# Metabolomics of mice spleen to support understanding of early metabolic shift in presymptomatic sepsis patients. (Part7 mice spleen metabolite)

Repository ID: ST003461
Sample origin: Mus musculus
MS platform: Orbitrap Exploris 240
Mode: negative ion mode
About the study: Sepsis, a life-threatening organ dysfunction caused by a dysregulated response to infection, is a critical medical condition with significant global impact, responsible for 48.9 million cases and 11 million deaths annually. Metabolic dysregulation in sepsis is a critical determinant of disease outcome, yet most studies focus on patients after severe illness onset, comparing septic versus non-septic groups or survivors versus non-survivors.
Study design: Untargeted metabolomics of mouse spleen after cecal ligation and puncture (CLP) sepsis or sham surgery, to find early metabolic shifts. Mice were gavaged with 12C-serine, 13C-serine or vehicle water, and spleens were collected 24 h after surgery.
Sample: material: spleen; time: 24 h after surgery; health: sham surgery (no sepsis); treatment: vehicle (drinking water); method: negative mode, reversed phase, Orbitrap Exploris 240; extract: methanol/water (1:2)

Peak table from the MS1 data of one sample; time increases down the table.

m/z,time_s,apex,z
396.047,315,5.3e4,-
400.983,316,1.5e5,-
362.042,316,1.4e5,-
390.954,316,1.0e5,1
725.846,316,8.3e4,2
352.013,316,5.4e4,-
426.931,316,5.3e4,-
908.475,317,1.2e5,-
215.868,317,2.8e5,-
375.968,317,2.2e5,-
164.836,317,1.4e5,-
377.965,317,1.3e5,-
219.845,317,1.2e5,-
238.858,317,8.6e4,-
205.840,317,7.1e4,-
344.183,318,3.0e5,-
385.997,318,1.8e5,-
396.026,318,1.8e5,-
331.178,318,1.8e5,-
357.961,318,1.3e5,-
197.890,318,5.6e4,-
315.065,319,4.0e5,-
659.301,319,2.7e5,-
233.097,319,2.6e5,-
314.057,319,2.2e5,-
304.028,319,1.4e5,-
331.109,319,1.4e5,-
365.135,319,1.2e5,-
283.128,319,1.0e5,-
364.019,319,9.1e4,-
428.050,319,8.8e4,-
363.011,319,7.7e4,-
368.032,319,7.6e4,-
171.150,319,7.6e4,-
418.021,319,6.2e4,-
419.029,319,5.7e4,-
357.225,319,5.2e4,-
341.013,319,3.9e5,1
305.036,319,3.6e5,-
460.995,319,1.4e5,-
307.033,319,1.2e5,-
317.065,319,1.1e5,-
356.068,319,1.1e5,-
329.133,319,1.1e5,-
216.137,319,1.0e5,-
558.272,319,7.0e4,-
315.167,319,6.6e4,-
613.136,320,2.6e5,1
649.113,320,2.4e5,-
213.088,320,2.3e5,1
308.102,320,1.2e5,-
597.211,320,9.3e4,-
332.146,320,9.2e4,-
651.110,320,8.6e4,-
485.183,320,7.0e4,-
389.168,321,4.2e5,1
689.161,321,4.1e5,-
295.094,321,4.0e5,-
357.214,321,3.6e5,-
469.949,321,2.6e5,-
468.942,321,2.5e5,-
485.005,321,2.1e5,-
277.083,321,1.9e5,-
471.946,321,1.7e5,-
589.932,321,1.7e5,-
381.155,321,1.4e5,-
470.937,321,1.2e5,-
412.064,321,1.1e5,-
459.171,321,1.1e5,-
387.189,321,9.4e4,-
511.989,321,8.7e4,-
774.446,321,8.5e4,2
459.997,321,7.8e4,-
487.166,321,7.2e4,-
806.473,321,7.1e4,2
408.174,321,6.9e4,-
302.135,321,6.8e4,-
504.994,321,5.9e4,-
406.123,321,4.3e5,-
488.999,321,4.0e5,1
478.971,321,2.5e5,1
392.055,321,2.1e5,-
433.973,321,2.1e5,-
131.035,321,1.7e5,-
290.118,321,1.5e5,-
460.045,321,1.2e5,-
316.151,321,9.6e4,-
134.048,321,8.9e4,-
299.919,321,8.5e4,-
388.084,321,7.4e4,-
435.970,321,6.8e4,-
277.120,321,6.3e4,-
538.982,321,5.9e4,-
528.953,321,5.6e4,-
366.167,321,5.2e4,-
374.157,321,5.1e4,-
538.238,322,4.0e5,-
780.401,322,2.9e5,1
437.053,322,2.8e5,-
532.264,322,2.4e5,-
427.024,322,1.9e5,-
403.097,322,1.8e5,-
578.270,322,1.7e5,-
350.183,322,1.3e5,-
568.241,322,1.2e5,-
534.226,322,1.2e5,1
416.995,322,1.0e5,-
387.225,322,7.9e4,-
611.174,322,7.2e4,-
394.055,322,6.1e4,-
371.266,322,5.6e4,-
382.026,322,5.3e4,-
302.066,323,2.8e5,-
301.131,323,2.1e5,-
329.085,323,8.0e4,-
563.748,323,7.9e4,-
575.168,323,5.8e4,-
400.983,323,1.5e5,-
411.012,323,1.5e5,-
390.954,323,1.4e5,-
392.951,323,8.7e4,-
571.235,323,8.4e4,-
375.225,323,6.3e4,-
92.920,323,5.9e4,-
125.873,324,3.4e5,-
221.947,324,2.7e5,-
137.899,324,2.0e5,-
515.248,324,1.6e5,1
346.162,324,1.6e5,-
128.878,324,1.4e5,-
364.199,324,1.0e5,-
522.753,324,8.9e4,2
182.897,324,6.9e4,-
681.862,324,6.8e4,2
258.916,324,6.3e4,-
437.089,324,5.9e4,-
162.839,325,4.4e5,-
160.842,325,4.1e5,-
215.869,325,3.8e5,-
227.894,325,2.7e5,-
217.866,325,2.5e5,-
126.881,325,2.4e5,-
136.910,325,2.4e5,-
229.874,325,2.2e5,-
127.870,325,2.2e5,-
170.871,325,2.1e5,-
177.957,325,1.5e5,-
219.845,325,1.4e5,-
180.973,325,1.4e5,-
211.918,325,1.4e5,-
183.848,325,1.3e5,-
197.902,325,1.2e5,-
172.868,325,1.2e5,-
207.837,325,1.1e5,-
187.861,325,1.1e5,-
819.428,325,1.1e5,-
256.955,325,1.1e5,-
307.856,325,1.0e5,-
138.907,325,1.0e5,-
326.830,325,9.6e4,-
205.840,325,9.3e4,-
221.843,325,9.2e4,-
238.858,325,8.9e4,-
167.928,325,8.3e4,-
231.871,325,8.3e4,-
257.914,325,8.0e4,-
170.833,325,7.6e4,-
189.858,325,7.5e4,-
123.902,325,6.5e4,-
199.899,325,5.4e4,-
240.855,325,5.4e4,-
336.859,325,2.4e5,-
470.237,325,1.1e5,-
185.845,325,9.0e4,-
248.887,325,8.3e4,-
193.877,325,6.6e4,-
389.984,326,3.3e5,1
400.013,326,2.9e5,-
226.120,326,2.5e5,-
410.042,326,2.5e5,-
581.269,326,2.4e5,1
469.959,326,2.1e5,-
459.930,326,2.1e5,-
479.988,326,1.9e5,-
434.990,326,1.3e5,-
461.927,326,1.2e5,-
460.937,326,1.2e5,-
343.235,326,1.1e5,-
294.123,326,1.1e5,-
221.093,326,1.1e5,-
402.010,326,9.8e4,-
932.460,326,9.3e4,1
424.961,326,8.8e4,-
365.044,326,8.2e4,-
379.112,326,8.0e4,-
391.235,326,7.8e4,-
471.956,326,7.1e4,-
357.961,326,6.9e4,-
580.920,326,6.9e4,-
451.035,326,5.9e4,-
